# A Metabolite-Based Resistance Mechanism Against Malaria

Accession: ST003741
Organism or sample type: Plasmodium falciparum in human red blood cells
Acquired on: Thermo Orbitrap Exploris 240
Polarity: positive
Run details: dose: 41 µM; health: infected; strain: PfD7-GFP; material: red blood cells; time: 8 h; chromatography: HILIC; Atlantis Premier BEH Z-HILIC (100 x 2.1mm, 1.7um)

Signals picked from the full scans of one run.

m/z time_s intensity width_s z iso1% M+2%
800.1018 980 3.2e5 28 - - -
846.8857 980 3.2e5 10 - - -
802.3659 980 2.7e5 7 - - -
887.2909 980 2.7e5 29 - - -
800.3663 980 2.7e5 7 - - -
796.5261 980 2.6e5 22 - - -
896.4680 980 2.2e5 9 - - -
802.4187 980 2.1e5 17 - - -
795.6319 980 1.9e5 6 - - -
850.6127 980 1.8e5 5 - - -
98.9614 980 1.3e5 15 - - -
144.9566 980 1.1e5 12 - - -
759.1504 981 4.2e5 6 - - -
888.2913 981 3.7e5 7 - - -
795.0002 981 3.3e5 11 - - -
756.4496 981 2.7e5 11 - - -
756.5507 981 2.7e5 17 - - -
858.2266 981 2.4e5 17 - - -
88.5621 981 2.3e5 71 - - -
892.8205 981 2.3e5 20 - - -
758.5505 981 2.1e5 13 - - -
882.5186 981 2.1e5 5 - - -
794.5247 981 1.8e5 18 - - -
186.9807 981 1.2e5 21 - - -
838.6647 982 4.3e5 6 2 87 -
850.3363 982 3.7e5 16 - - -
850.1678 982 3.5e5 36 - - -
839.2196 982 3.2e5 4 - - -
885.6864 982 3.1e5 19 - - -
757.7519 982 2.9e5 13 - - -
844.9411 982 2.4e5 14 - - -
758.3506 982 2.2e5 11 - - -
885.4084 982 2.1e5 4 3 151 -
757.8019 982 1.9e5 7 - - -
794.4203 982 1.8e5 17 - - -
796.7379 983 5.4e5 14 - - -
844.3847 983 5.2e5 8 - - -
844.2184 983 4.4e5 5 - - -
723.2879 983 4.3e5 3 - - -
894.1731 983 3.9e5 16 - - -
888.3509 983 3.4e5 17 - - -
837.2746 983 2.9e5 16 - - -
896.4075 983 2.7e5 16 - - -
793.9448 983 2.6e5 22 - - -
723.1924 983 2.6e5 9 - - -
802.1554 983 2.3e5 20 - - -
795.6834 983 2.2e5 9 - - -
795.7352 983 1.4e5 6 - - -
838.1073 984 4.3e5 20 - - -
799.9973 984 3.9e5 17 - - -
800.1551 984 3.8e5 37 - - -
842.0556 984 3.8e5 17 - - -
759.7023 984 3.1e5 11 - - -
890.1172 984 3.0e5 12 - - -
796.0001 984 2.9e5 18 - - -
795.0523 984 2.9e5 18 - - -
760.0990 984 2.8e5 5 - - -
887.2332 984 2.5e5 17 - - -
882.6328 984 2.3e5 7 - - -
888.8810 984 2.2e5 19 - - -
796.5789 984 1.9e5 9 - - -
793.3128 984 1.9e5 8 - - -
848.0507 984 1.8e5 8 - - -
845.3286 984 1.3e5 9 - - -
838.3307 984 3.2e5 32 - - -
88.5738 984 2.1e5 67 - - -
838.3858 984 1.9e5 10 - - -
885.5217 984 1.6e5 8 - - -
799.1047 985 5.8e5 9 - - -
759.2508 985 4.8e5 7 - - -
688.5472 985 3.5e5 17 - - -
842.9992 985 3.0e5 47 3 116 -
837.1647 985 2.8e5 20 - - -
888.4091 985 2.8e5 7 - - -
846.7190 985 2.6e5 14 - - -
795.4721 985 2.3e5 6 - - -
846.7741 985 2.2e5 20 - - -
755.7481 985 2.1e5 7 - - -
896.3499 985 1.7e5 7 - - -
765.3040 985 1.5e5 11 - - -
131.1176 985 1.1e5 6 - - -
836.7194 985 1.1e5 7 3 227 -
838.8323 986 5.8e5 10 - - -
798.7901 986 2.7e5 9 - - -
885.3515 986 2.5e5 7 - - -
896.5862 986 2.5e5 39 - - -
837.1069 986 2.4e5 15 - - -
889.3509 986 2.3e5 15 - - -
888.5271 986 1.8e5 28 - - -
714.6414 986 1.3e5 8 - - -
758.0510 987 2.2e5 6 - - -
889.4677 987 2.2e5 10 - - -
886.5250 987 1.9e5 7 - - -
887.4670 987 1.8e5 15 - - -
801.3650 987 1.8e5 8 - - -
755.1000 987 1.7e5 10 - - -
832.2698 987 1.6e5 6 - - -
845.5506 987 1.6e5 10 - - -
115.1227 987 1.3e5 16 - - -
93.5069 987 1.1e5 10 - - -
797.5800 988 4.5e5 22 - - -
841.9451 988 4.0e5 6 - - -
795.2601 988 3.0e5 8 - - -
756.6003 988 2.8e5 40 - - -
756.9505 988 2.8e5 4 - - -
799.8402 988 2.4e5 18 - - -
813.2157 988 2.2e5 6 - - -
839.3874 988 2.0e5 12 - - -
888.7046 988 1.4e5 6 - - -
844.4967 989 5.5e5 7 - - -
896.6425 989 3.1e5 7 - - -
756.2995 989 2.6e5 16 - - -
887.5264 989 2.6e5 12 - - -
887.9393 989 2.4e5 6 - - -
846.9423 990 2.7e5 16 - - -
892.7623 990 2.2e5 8 1 89 -
803.4700 990 1.4e5 7 - - -
846.4933 990 1.4e5 6 - - -
803.2624 990 1.3e5 4 - - -
805.5275 991 4.5e5 18 - - -
891.3531 991 3.8e5 14 - - -
844.8315 991 3.8e5 6 - - -
756.4996 991 3.2e5 4 2 142 -
839.6096 991 3.1e5 44 - - -
843.2751 991 3.1e5 20 - - -
888.9985 991 3.0e5 12 - - -
813.0569 991 2.8e5 12 - - -
843.1647 991 2.5e5 18 - - -
837.8311 991 2.3e5 6 - - -
896.7591 991 2.2e5 8 - - -
802.0487 991 2.2e5 12 - - -
795.3145 991 2.1e5 15 - - -
858.4485 991 2.1e5 9 - - -
888.4672 991 2.0e5 41 - - -
759.8505 991 2.0e5 15 - - -
813.1095 991 1.7e5 8 - - -
88.5855 991 1.4e5 62 - - -
100.1119 991 1.0e5 9 - - -
793.8926 992 4.2e5 6 - - -
891.5265 992 4.1e5 8 - - -
891.7049 992 3.8e5 11 - - -
756.6506 992 3.2e5 16 - - -
723.1440 992 3.0e5 12 - - -
795.5259 992 2.9e5 11 - - -
758.8013 992 2.3e5 6 - - -
801.4187 992 2.2e5 16 - - -
721.5742 992 2.0e5 11 - - -
837.6100 992 1.7e5 11 - - -
839.4432 993 3.5e5 20 - - -
794.1043 993 2.0e5 7 - - -
886.5870 993 1.9e5 8 - - -
779.8822 993 1.6e5 8 - - -
794.3682 993 1.5e5 12 - - -
688.5935 993 1.4e5 6 - - -
794.7353 994 3.7e5 41 1 42 -
891.4108 994 2.9e5 13 - - -
845.6087 994 1.9e5 5 - - -
801.1014 994 1.7e5 8 - - -
796.0519 995 4.9e5 16 - - -
891.4694 995 3.6e5 25 - - -
723.4783 995 3.1e5 8 - - -
797.7899 995 2.6e5 17 - - -
756.4506 995 2.6e5 5 - - -
839.7222 995 2.2e5 14 - - -
793.4179 995 1.6e5 12 - - -
802.5223 995 1.6e5 6 - - -
793.2604 995 1.4e5 9 - - -
305.3028 995 1.3e5 4 - - -
199.1802 995 1.2e5 9 - - -
139.1227 995 1.1e5 11 - - -
759.2014 996 4.6e5 6 - - -
805.6875 996 3.5e5 22 - - -
890.2338 996 3.2e5 14 - - -
885.5769 996 3.0e5 10 - - -
799.8922 996 2.3e5 22 - - -
850.5588 996 2.2e5 10 - - -
795.5791 996 1.8e5 13 - - -
885.4662 996 1.8e5 5 - - -
722.4287 996 1.6e5 7 - - -
136.0615 996 1.3e5 6 - - -
897.9370 996 1.3e5 6 - - -
759.6510 996 5.7e5 27 - - -
891.7629 996 5.0e5 19 - - -
798.7368 996 3.5e5 29 - - -
894.3488 996 2.6e5 19 - - -
894.4075 996 2.6e5 19 - - -
846.8856 996 2.5e5 9 - - -
795.6287 996 2.5e5 5 - - -
794.4723 996 2.4e5 17 - - -
760.3499 996 2.1e5 5 - - -
813.1632 996 1.6e5 7 - - -
839.8881 997 2.3e5 20 - - -
801.2093 997 2.2e5 9 - - -
795.1552 997 2.0e5 8 - - -
886.4682 997 1.7e5 6 - - -
813.0583 997 1.7e5 7 - - -
795.4720 998 2.9e5 6 - - -
839.7763 998 2.4e5 26 - - -
758.6500 999 5.4e5 5 - - -
894.6442 999 3.1e5 23 - - -
839.6650 999 2.4e5 10 - - -
848.5497 999 2.2e5 11 - - -
802.7881 999 1.6e5 10 - - -
758.5500 1000 5.6e5 19 - - -
838.2753 1000 3.6e5 7 - - -
889.5272 1000 3.4e5 14 - - -
839.3889 1000 2.8e5 10 - - -
722.3817 1000 2.2e5 10 - - -
843.9983 1001 5.4e5 11 1 83 -
758.6004 1001 4.4e5 20 - - -
800.3661 1001 3.9e5 16 - - -
844.8863 1001 3.7e5 18 3 159 -
840.0537 1001 2.7e5 9 - - -
801.8385 1001 2.2e5 8 - - -
895.8192 1002 3.7e5 8 - - -
894.8215 1002 3.5e5 14 - - -
800.7880 1002 2.9e5 23 - - -
848.7724 1002 2.8e5 8 - - -
845.2768 1002 2.7e5 6 - - -
800.4714 1003 5.4e5 7 - - -
799.6299 1003 5.0e5 12 - - -
838.6101 1003 4.0e5 12 - - -
839.2772 1003 3.9e5 16 - - -
846.2180 1003 3.9e5 11 - - -
799.6844 1003 3.7e5 37 - - -
797.7367 1003 2.7e5 5 - - -
800.8919 1003 2.6e5 8 - - -
793.8403 1003 2.6e5 16 - - -
889.1773 1003 2.3e5 8 - - -
895.9372 1003 2.3e5 13 - - -
845.6583 1003 2.0e5 7 - - -
223.9886 1004 5.8e5 8 - - -
799.5789 1004 5.7e5 14 1 74 -
241.9993 1004 5.1e5 8 - - -
800.4193 1004 4.4e5 16 - - -
847.4963 1004 4.4e5 8 - - -
801.7878 1004 4.2e5 7 - - -
779.7001 1004 4.0e5 28 - - -
800.6827 1004 3.7e5 11 1 73 -
758.2497 1004 3.6e5 26 - - -
337.9690 1004 3.6e5 6 - - -
793.9978 1004 3.5e5 17 - - -
839.5534 1004 3.0e5 30 - - -
94.0448 1004 2.9e5 8 - - -
756.3491 1004 2.6e5 10 - - -
893.7027 1004 2.6e5 37 - - -
423.9543 1004 2.4e5 6 - - -
846.4979 1004 2.4e5 8 - - -
847.6059 1004 2.3e5 6 - - -
838.5537 1004 2.3e5 6 - - -
146.0296 1004 1.7e5 6 - - -
846.3304 1005 5.7e5 6 - - -
893.5268 1005 5.4e5 8 1 58 -
844.0547 1005 5.1e5 21 - - -
893.5849 1005 4.9e5 7 1 72 38
846.1631 1005 4.4e5 18 - - -
892.5266 1005 4.4e5 7 - - -
891.2942 1005 4.2e5 19 - - -
842.9424 1005 4.0e5 9 - - -
801.7338 1005 3.8e5 11 - - -
892.4689 1005 3.7e5 11 - - -
800.7356 1005 3.4e5 7 - - -
800.2614 1005 3.4e5 11 - - -
846.2745 1005 3.4e5 7 - - -
799.7358 1005 3.4e5 33 - - -
758.2000 1005 3.3e5 13 2 110 -
848.9967 1005 3.2e5 6 - - -
850.0530 1005 3.1e5 10 - - -
896.0538 1005 3.0e5 15 - - -
849.0512 1005 2.5e5 9 - - -
760.4493 1005 2.4e5 34 - - -
848.2185 1005 2.2e5 6 - - -
851.4430 1005 2.0e5 11 - - -
803.3130 1005 1.7e5 13 - - -
888.9361 1005 1.7e5 17 - - -
760.2990 1005 1.7e5 23 - - -
842.8879 1006 5.7e5 16 - - -
892.3510 1006 5.5e5 14 - - -
842.1662 1006 5.4e5 12 - - -
844.1092 1006 5.0e5 18 - - -
846.4409 1006 4.9e5 4 - - -
800.3144 1006 4.5e5 9 - - -
845.1083 1006 4.4e5 16 - - -
850.2194 1006 4.3e5 6 - - -
849.1061 1006 4.2e5 7 - - -
851.6642 1006 3.5e5 10 1 65 -
889.5864 1006 3.3e5 24 - - -
857.4696 1006 3.2e5 4 - - -
848.4400 1006 3.1e5 12 - - -
804.3131 1006 3.0e5 12 - - -
795.7311 1006 3.0e5 10 - - -
803.4192 1006 3.0e5 18 - - -
887.4649 1006 2.7e5 13 - - -
795.4727 1006 2.7e5 13 - - -
192.0615 1006 2.3e5 6 - - -
798.7891 1006 2.3e5 6 - - -
894.8797 1006 2.2e5 15 - - -
837.1044 1006 2.2e5 11 - - -
794.1051 1006 1.9e5 8 - - -
798.8410 1006 1.8e5 9 - - -
794.1553 1006 1.5e5 6 - - -
894.7028 1007 3.6e5 6 1 77 -
894.7610 1007 3.6e5 16 - - -
839.3309 1007 3.5e5 7 - - -
799.7880 1007 3.4e5 28 - - -
800.5252 1007 3.3e5 18 - - -
896.1130 1007 3.0e5 6 - - -
898.8197 1007 1.9e5 5 - - -
794.2080 1007 1.7e5 10 - - -
797.9469 1008 5.0e5 23 - - -
798.6840 1008 4.9e5 14 - - -
845.0522 1008 3.6e5 19 - - -
760.6001 1008 2.7e5 18 - - -
839.9976 1008 2.7e5 30 - - -
760.3480 1008 2.5e5 15 - - -
758.8005 1008 2.4e5 10 - - -
848.3838 1008 2.4e5 14 2 134 -
898.7027 1008 2.2e5 7 - - -
798.5786 1008 5.5e5 11 - - -
893.6442 1008 5.0e5 13 - - -
887.5249 1008 3.8e5 8 - - -
840.7227 1008 3.4e5 20 - - -
887.9972 1008 3.4e5 12 - - -
799.8403 1008 3.0e5 29 - - -
795.3665 1008 2.7e5 12 - - -
553.3085 1008 2.5e5 9 - - -
845.8849 1008 2.4e5 5 - - -
888.6448 1008 2.2e5 23 - - -
845.8299 1008 2.2e5 12 - - -
847.9964 1008 2.1e5 7 - - -
895.5251 1008 1.9e5 10 - - -
845.1632 1009 4.0e5 17 - - -
756.5001 1009 3.4e5 8 - - -
838.4418 1009 3.2e5 19 - - -
758.1503 1009 2.9e5 20 - - -
845.9398 1009 2.4e5 17 - - -
801.5748 1009 1.9e5 5 - - -
838.7200 1010 4.6e5 11 - - -
891.3535 1010 4.1e5 11 - - -
891.5856 1010 3.6e5 31 - - -
760.5507 1010 3.2e5 7 - - -
888.7621 1010 3.0e5 9 - - -
803.8381 1010 2.7e5 6 - - -
803.4717 1010 2.6e5 9 - - -
857.7689 1010 2.1e5 10 - - -
838.8878 1011 5.3e5 17 - - -
798.8916 1011 4.5e5 5 - - -
894.1720 1011 3.7e5 12 - - -
858.2256 1011 2.9e5 7 - - -
799.9446 1011 2.9e5 14 - - -
891.4676 1011 2.8e5 18 - - -
759.1511 1011 2.6e5 7 - - -
850.6620 1011 2.6e5 10 - - -
888.8216 1011 1.8e5 8 - - -
890.1745 1011 1.8e5 7 - - -
93.4636 1011 1.6e5 37 - - -
794.1551 1012 3.5e5 15 - - -
840.7770 1012 3.2e5 42 - - -
759.7012 1012 2.4e5 14 - - -
93.4883 1012 2.2e5 41 - - -
722.2857 1012 2.2e5 8 - - -
885.6875 1012 2.2e5 7 - - -
885.7431 1012 2.1e5 16 - - -
796.4204 1013 4.9e5 8 - - -
797.8955 1013 4.3e5 6 - - -
838.7764 1013 4.2e5 11 - - -
844.7757 1013 3.3e5 27 - - -
892.5275 1013 3.1e5 10 - - -
889.5263 1013 2.7e5 8 - - -
796.6840 1013 2.7e5 13 - - -
800.1019 1013 2.6e5 14 - - -
857.1678 1013 2.5e5 7 - - -
795.5251 1013 2.5e5 8 - - -
184.0730 1013 1.9e5 39 - - -
838.3324 1013 1.8e5 9 - - -
802.4209 1013 1.7e5 18 - - -
802.6278 1013 1.7e5 9 - - -
801.2064 1013 1.5e5 13 - - -
846.1037 1013 1.2e5 7 - - -
798.6314 1014 3.6e5 28 - - -
758.7509 1014 3.3e5 10 - - -
723.0959 1014 2.1e5 18 - - -
813.1102 1014 2.0e5 11 - - -
798.7874 1014 1.9e5 10 - - -
882.5207 1014 1.8e5 8 - - -
428.0360 1014 1.6e5 34 - - -
847.8319 1014 1.5e5 7 - - -
892.8796 1015 3.1e5 24 - - -
892.8195 1015 2.8e5 6 - - -
893.9365 1015 2.8e5 28 - - -
843.2196 1015 2.7e5 14 1 84 -
801.5759 1015 2.3e5 7 - - -
843.0555 1015 2.0e5 9 - - -
759.0511 1015 1.9e5 9 - - -
795.8410 1015 1.5e5 12 - - -
721.4305 1016 4.3e5 10 - - -
800.6827 1016 2.4e5 20 - - -
838.3855 1016 2.3e5 35 - - -
755.0496 1016 2.0e5 6 - - -
88.5796 1016 1.6e5 34 - - -
